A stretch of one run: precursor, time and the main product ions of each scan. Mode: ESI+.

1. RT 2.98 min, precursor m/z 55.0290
51.0232 (4);
53.0025 (46);
53.0389 (100)

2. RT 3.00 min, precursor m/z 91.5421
61.0106 (7);
62.9896 (6);
65.0388 (13);
72.9370 (100);
73.0468 (47);
79.0209 (18);
81.0004 (11)

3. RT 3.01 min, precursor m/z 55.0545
51.0232 (3);
53.0025 (18);
53.0389 (38);
55.0545 (100)

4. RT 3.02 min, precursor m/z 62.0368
51.8317 (4);
54.3428 (4);
59.5213 (7);
62.0368 (100)

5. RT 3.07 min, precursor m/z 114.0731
55.9345 (2);
68.0495 (5);
72.0444 (1);
72.0807 (3);
72.9370 (100);
73.0467 (4);
86.0599 (2);
86.0711 (4);
90.9475 (67);
91.0572 (16);
104.0818 (1);
108.9581 (16)

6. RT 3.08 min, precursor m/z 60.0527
59.9609 (1);
60.0446 (100);
60.0527 (77);
60.0809 (65)

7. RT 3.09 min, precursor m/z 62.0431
53.1466 (2);
59.5212 (3);
62.0432 (100)

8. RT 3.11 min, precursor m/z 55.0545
51.0233 (2);
53.0025 (19);
53.0389 (36);
55.0545 (100)

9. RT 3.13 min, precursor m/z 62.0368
51.1918 (4);
54.7336 (4);
56.1672 (4);
59.5214 (5);
59.7161 (4);
62.0369 (100)

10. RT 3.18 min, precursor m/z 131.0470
56.0498 (1);
57.0530 (1);
71.9292 (2);
84.0443 (27);
85.0475 (100);
89.9398 (1);
107.9502 (2);
125.9608 (4)

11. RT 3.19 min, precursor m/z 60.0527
54.0059 (1);
60.0527 (100)

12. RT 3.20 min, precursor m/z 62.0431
51.1944 (2);
54.3477 (2);
55.5001 (2);
59.5211 (4);
62.0431 (100)

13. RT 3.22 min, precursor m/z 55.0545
51.0232 (2);
53.0025 (15);
53.0389 (39);
55.0545 (100)

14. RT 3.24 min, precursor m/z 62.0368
54.0411 (4);
57.8307 (4);
62.0368 (100)

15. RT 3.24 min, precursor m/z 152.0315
110.0598 (100);
152.0322 (21)

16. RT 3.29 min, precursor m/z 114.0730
55.9345 (2);
68.0495 (3);
72.0807 (3);
72.9370 (100);
73.0467 (4);
86.0599 (10);
86.0711 (4);
90.9475 (65);
91.0572 (15);
104.0816 (1);
108.9581 (15)

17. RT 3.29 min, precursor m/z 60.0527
59.9305 (2);
60.0446 (91);
60.0527 (100);
60.0809 (68)

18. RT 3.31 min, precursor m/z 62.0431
51.2679 (3);
58.2066 (3);
62.0432 (100)

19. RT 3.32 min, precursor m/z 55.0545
51.0233 (2);
53.0025 (17);
53.0389 (38);
55.0545 (100)

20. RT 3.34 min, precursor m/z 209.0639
52.0465 (3);
61.9797 (4);
63.9257 (3);
69.0084 (9);
77.9741 (4);
102.9692 (3);
105.9398 (4);
129.9803 (11);
131.9953 (7);
139.0248 (100);
168.7895 (4);
209.0639 (17)

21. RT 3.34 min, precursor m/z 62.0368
59.5213 (4);
62.0368 (100)

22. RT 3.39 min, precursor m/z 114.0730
55.9345 (2);
68.0495 (3);
72.0807 (3);
72.9370 (100);
73.0467 (3);
86.0599 (6);
86.0711 (4);
90.9475 (69);
91.0572 (14);
108.9581 (17)

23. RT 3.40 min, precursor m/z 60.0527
52.0177 (1);
54.0057 (1);
60.0527 (100)

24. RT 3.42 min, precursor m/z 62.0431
56.4033 (3);
59.5213 (5);
62.0432 (100)

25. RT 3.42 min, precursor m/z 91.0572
55.9346 (2);
56.9651 (3);
61.0106 (3);
62.9898 (2);
65.0388 (4);
72.9371 (100);
73.0467 (21);
73.0842 (2);
73.9377 (1);
75.0265 (2);
79.0208 (8);
81.0002 (4);
91.0533 (12);
91.0581 (77)

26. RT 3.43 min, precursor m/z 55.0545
51.0233 (2);
53.0025 (15);
53.0389 (35);
55.0545 (100)

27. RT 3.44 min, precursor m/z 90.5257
54.0341 (2);
54.9324 (1);
55.0544 (1);
55.9346 (3);
56.9649 (2);
60.9579 (2);
61.0106 (4);
62.9898 (3);
62.9997 (3);
65.0386 (4);
71.9293 (8);
72.0808 (21);
72.9370 (100);
73.0467 (21);
79.0209 (7);
81.0004 (3)

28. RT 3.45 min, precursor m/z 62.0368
52.9545 (4);
60.1939 (4);
62.0368 (100)

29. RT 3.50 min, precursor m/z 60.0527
53.1517 (1);
60.0527 (100)

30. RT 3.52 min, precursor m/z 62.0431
50.4320 (2);
59.5214 (4);
62.0432 (100)

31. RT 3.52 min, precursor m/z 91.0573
55.9345 (2);
58.9895 (1);
61.0104 (5);
62.9898 (4);
65.0388 (4);
72.9370 (100);
73.0467 (24);
79.0208 (6);
79.1015 (2);
81.0000 (2);
87.0280 (2);
91.0533 (12);
91.0580 (85)

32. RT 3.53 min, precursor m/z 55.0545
51.0233 (1);
53.0025 (17);
53.0389 (35);
55.0545 (100)

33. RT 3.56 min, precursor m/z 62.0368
51.4836 (3);
57.3495 (4);
57.8134 (4);
62.0368 (100)

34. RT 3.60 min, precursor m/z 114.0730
55.9346 (2);
68.0495 (3);
72.0444 (3);
72.0807 (3);
72.9370 (100);
73.0467 (4);
86.0599 (2);
86.0711 (4);
90.9475 (66);
91.0572 (17);
104.0818 (1);
108.9581 (17)

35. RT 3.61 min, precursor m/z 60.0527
54.0057 (1);
60.0527 (100)

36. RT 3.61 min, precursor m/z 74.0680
54.0421 (3);
55.9346 (5);
56.0497 (20);
56.0578 (100);
57.0336 (6);
57.0449 (2);
63.9894 (3);
74.0680 (27)

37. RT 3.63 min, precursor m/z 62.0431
59.5212 (5);
62.0431 (100)

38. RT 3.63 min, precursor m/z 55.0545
51.0233 (2);
53.0024 (17);
53.0389 (38);
55.0545 (100)

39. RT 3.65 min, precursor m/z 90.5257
55.0544 (2);
56.0257 (1);
56.9650 (3);
61.0107 (2);
62.9898 (4);
65.0387 (3);
70.0651 (1);
71.9292 (7);
72.0807 (23);
72.9370 (100);
73.0466 (22);
73.0843 (2);
79.0210 (5);
81.0000 (3)

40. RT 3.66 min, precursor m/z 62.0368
50.8047 (4);
59.5212 (10);
60.2326 (4);
62.0368 (100)

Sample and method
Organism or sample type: Homo sapiens
Method: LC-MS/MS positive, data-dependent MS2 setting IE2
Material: serum
Data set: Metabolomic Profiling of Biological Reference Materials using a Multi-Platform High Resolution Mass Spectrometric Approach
